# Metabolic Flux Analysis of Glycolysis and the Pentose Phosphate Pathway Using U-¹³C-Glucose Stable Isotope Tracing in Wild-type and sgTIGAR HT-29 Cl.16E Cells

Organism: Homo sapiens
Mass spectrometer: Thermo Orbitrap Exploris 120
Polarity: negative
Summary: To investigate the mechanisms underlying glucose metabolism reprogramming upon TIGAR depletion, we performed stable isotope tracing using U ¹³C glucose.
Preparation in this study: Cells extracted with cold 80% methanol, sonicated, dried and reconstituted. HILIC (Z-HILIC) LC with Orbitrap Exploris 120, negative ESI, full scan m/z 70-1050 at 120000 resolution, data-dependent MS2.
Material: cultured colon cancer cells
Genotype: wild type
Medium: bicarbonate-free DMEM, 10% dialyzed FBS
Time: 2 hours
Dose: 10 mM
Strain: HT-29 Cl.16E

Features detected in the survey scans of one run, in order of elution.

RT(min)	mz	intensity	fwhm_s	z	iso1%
0.54	628.3624	6.9e5	2	1	29
0.54	199.1340	6.3e5	2	-	-
0.54	732.4822	5.9e5	2	1	35
0.54	297.1343	5.4e5	2	-	-
0.54	604.3625	5.2e5	2	1	26
0.54	861.5502	5.2e5	2	1	49
0.54	492.3460	5.1e5	4	1	28
0.54	215.1653	4.8e5	2	-	-
0.54	883.5343	4.5e5	2	1	52
0.54	885.5503	4.2e5	3	1	52
0.54	568.3988	4.1e5	2	1	31
0.54	509.2883	3.5e5	2	1	27
0.54	201.1132	3.5e5	2	-	-
0.54	583.3353	3.5e5	2	1	26
0.54	857.5187	3.2e5	2	1	51
0.54	662.3653	2.8e5	3	1	51
0.54	664.3815	2.6e5	2	1	29
0.54	502.2576	2.5e5	2	-	-
0.54	585.3524	2.4e5	3	-	-
0.54	267.1027	2.3e5	1	-	-
0.54	338.1222	2.1e5	1	-	-
0.54	611.2350	1.9e5	3	-	-
0.54	784.5138	1.7e5	3	-	-
0.54	602.3464	8.9e5	2	1	28
0.54	568.3621	8.7e5	2	1	24
0.54	807.5032	8.4e5	2	1	51
0.54	506.3251	7.6e5	2	1	26
0.54	566.3827	6.7e5	2	1	33
0.54	578.3464	6.6e5	2	1	37
0.54	557.3208	5.7e5	2	-	-
0.54	198.0772	5.4e5	1	-	-
0.54	636.3495	5.3e5	2	1	36
0.54	508.3410	5.2e5	2	1	30
0.54	287.2228	4.9e5	1	-	-
0.54	335.1477	4.5e5	1	-	-
0.54	563.3467	3.9e5	2	1	32
0.54	256.1918	3.3e5	1	-	-
0.54	295.1552	3.3e5	1	-	-
0.54	600.3311	3.1e5	2	1	32
0.54	345.1554	2.7e5	1	-	-
0.54	530.3020	2.6e5	1	-	-
0.54	201.1496	2.4e5	2	-	-
0.54	608.3926	2.3e5	3	1	36
0.54	197.1183	2.1e5	2	-	-
0.54	466.3304	2.0e5	2	-	-
0.55	172.9914	1.7e6	1	-	-
0.55	464.3147	1.4e6	2	1	27
0.55	526.3148	1.4e6	2	1	32
0.55	540.3672	1.4e6	2	1	29
0.55	526.2945	9.7e5	1	1	23
0.55	365.1176	9.0e5	1	-	-
0.55	401.0878	8.1e5	1	-	-
0.55	187.1340	7.7e5	1	-	-
0.55	185.1183	7.5e5	1	-	-
0.55	163.0612	7.2e5	1	-	-
0.55	699.4172	7.1e5	2	1	28
0.55	537.3311	6.7e5	2	1	37
0.55	339.0407	5.4e5	1	-	-
0.55	287.1401	5.3e5	1	-	-
0.55	462.2991	5.1e5	2	1	29
0.55	329.2334	4.9e5	2	1	25
0.55	387.2119	4.8e5	1	-	-
0.55	540.3307	4.8e5	2	-	-
0.55	177.0921	4.7e5	1	-	-
0.55	566.3464	4.2e5	2	1	35
0.55	341.0377	3.9e5	1	-	-
0.55	450.2989	3.8e5	2	1	23
0.55	249.0322	3.8e5	1	-	-
0.55	129.0922	3.8e5	1	-	-
0.55	639.3962	3.6e5	1	-	-
0.55	450.2068	3.6e5	1	-	-
0.55	255.1027	3.6e5	1	-	-
0.55	444.1876	3.1e5	1	-	-
0.55	123.9021	3.1e5	2	-	-
0.55	435.2517	3.0e5	1	-	-
0.55	653.3758	2.8e5	1	-	-
0.55	565.3623	2.8e5	3	-	-
0.55	678.3989	2.4e5	1	-	-
0.55	535.3151	2.4e5	2	-	-
0.55	149.0608	2.3e5	1	-	-
0.55	94.0298	2.3e5	1	-	-
0.55	227.1289	2.3e5	2	-	-
0.55	805.4869	2.2e5	2	1	64
0.55	257.1395	2.1e5	5	-	-
0.55	711.3817	2.1e5	2	1	69
0.55	395.2075	1.9e5	1	-	-
0.55	267.1602	1.9e5	2	-	-
0.55	676.3827	1.9e5	1	-	-
0.55	351.2177	1.8e5	3	-	-
0.55	450.2626	1.6e6	2	1	17
0.55	498.2894	1.2e6	1	1	30
0.55	285.1261	1.2e6	1	1	17
0.55	134.0472	1.1e6	1	1	13
0.55	452.2783	8.6e5	2	1	25
0.55	221.0819	8.5e5	1	-	-
0.55	173.1183	6.3e5	1	-	-
0.55	476.2783	5.0e5	2	1	23
0.55	171.1026	5.0e5	1	-	-
0.55	193.0904	4.9e5	1	-	-
0.55	514.3246	4.6e5	1	1	25
0.55	502.2941	4.5e5	2	1	26
0.55	713.3969	4.0e5	2	1	36
0.55	132.0125	3.3e5	1	-	-
0.55	270.1170	2.8e5	1	-	-
0.55	483.1693	2.3e5	1	-	-
0.55	264.1580	2.2e5	1	-	-
0.55	702.3917	2.2e5	2	-	-
0.55	163.0765	2.1e5	1	-	-
0.56	415.0946	1.1e6	2	1	30
0.56	171.0598	7.5e5	1	-	-
0.56	667.1903	4.1e5	1	-	-
0.56	751.4337	3.8e5	2	1	50
0.56	524.2987	3.4e5	4	1	29
0.56	777.4495	3.3e5	2	1	52
0.56	397.1867	3.2e5	2	-	-
0.56	433.0167	2.2e5	2	-	-
0.56	71.9913	1.8e5	1	-	-
0.56	391.0501	1.8e5	1	-	-
0.56	232.9754	2.2e5	7	-	-
0.56	355.0732	1.9e5	1	-	-
0.56	76.0028	1.8e5	1	-	-
0.57	188.0387	9.5e5	2	-	-
0.57	201.0255	4.7e5	15	-	-
0.58	307.1122	1.8e5	3	-	-
0.59	112.9856	1.1e6	3	-	-
0.59	188.9863	4.6e5	2	-	-
0.59	85.0043	3.6e5	36	-	-
0.68	143.9915	2.8e5	8	-	-
0.71	143.9914	3.0e5	2	-	-
0.77	129.0557	3.6e5	3	-	-
0.78	143.9915	3.1e5	6	-	-
0.79	141.0170	1.9e6	4	-	-
0.80	115.0765	2.3e5	7	-	-
0.81	371.0594	2.3e5	14	1	24
0.82	182.0459	3.7e5	6	1	11
0.83	129.0558	4.3e5	2	-	-
0.83	111.0200	4.4e5	4	1	5
0.85	168.9894	6.8e5	4	-	-
0.87	146.9084	2.1e5	2	-	-
0.88	129.0558	7.4e5	4	1	8
0.88	143.9914	3.1e5	1	-	-
0.90	165.0782	1.8e5	6	1	11
0.91	80.9652	4.2e5	2	-	-
0.91	143.9915	3.0e5	2	-	-
0.92	95.0251	2.0e5	3	-	-
0.94	129.0558	4.9e5	3	-	-
0.94	201.0255	2.6e5	7	-	-
0.94	166.0510	1.2e6	1	-	-
0.94	142.0874	2.2e5	10	-	-
0.95	143.9915	3.4e5	3	-	-
0.97	141.0170	1.9e6	4	-	-
0.97	138.0561	3.8e5	4	-	-
0.98	143.9915	3.5e5	2	-	-
0.98	122.0612	2.7e5	5	-	-
0.99	168.9894	6.5e5	7	-	-
0.99	116.9286	6.5e5	8	-	-
1.00	201.0255	3.0e5	5	-	-
1.01	168.9894	6.7e5	2	-	-
1.01	143.9915	3.3e5	3	-	-
1.03	101.0608	6.3e5	2	-	-
1.04	141.0170	1.9e6	4	-	-
1.04	168.9894	6.9e5	2	-	-
1.05	184.0696	6.2e5	1	-	-
1.08	438.0265	3.2e5	10	1	24
1.08	134.8947	3.0e5	12	-	-
1.08	168.9894	7.1e5	3	1	4
1.08	375.0308	4.7e5	11	1	24
1.08	205.0482	1.8e5	5	-	-
1.09	223.0284	1.5e6	31	-	-
1.09	139.0765	9.9e5	2	1	9
1.09	101.0608	1.5e6	4	-	-
1.09	290.0258	2.8e5	6	-	-
1.10	268.0439	7.4e5	5	-	-
1.10	287.0513	3.6e5	5	1	16
1.10	139.0765	9.8e5	2	1	10
1.10	143.9915	3.0e5	4	-	-
1.11	183.0694	1.8e5	1	-	-
1.14	168.9894	6.6e5	2	-	-
1.14	143.9915	3.3e5	2	-	-
1.16	168.9894	6.7e5	1	-	-
1.16	143.9915	3.2e5	1	-	-
1.17	112.0518	3.5e5	1	-	-
1.17	73.0295	2.6e5	8	-	-
1.19	119.9470	3.7e5	39	-	-
1.20	168.9894	6.4e5	3	-	-
1.20	143.9915	3.1e5	2	-	-
1.20	85.0043	3.1e5	11	-	-
1.21	134.0473	7.1e5	5	1	14
1.22	141.0170	1.8e6	2	-	-
1.23	143.9915	3.4e5	2	-	-
1.23	168.9894	6.1e5	2	-	-
1.24	73.0295	2.4e5	16	-	-
1.24	82.9541	2.8e5	2	-	-
1.25	143.9915	3.4e5	2	-	-
1.25	266.0895	2.1e5	7	-	-
1.26	522.2838	4.0e5	50	-	-
1.28	168.9894	6.1e5	2	-	-
1.28	116.9286	5.8e5	21	-	-
1.29	223.0284	1.2e6	49	-	-
1.29	248.0234	2.0e5	4	1	10
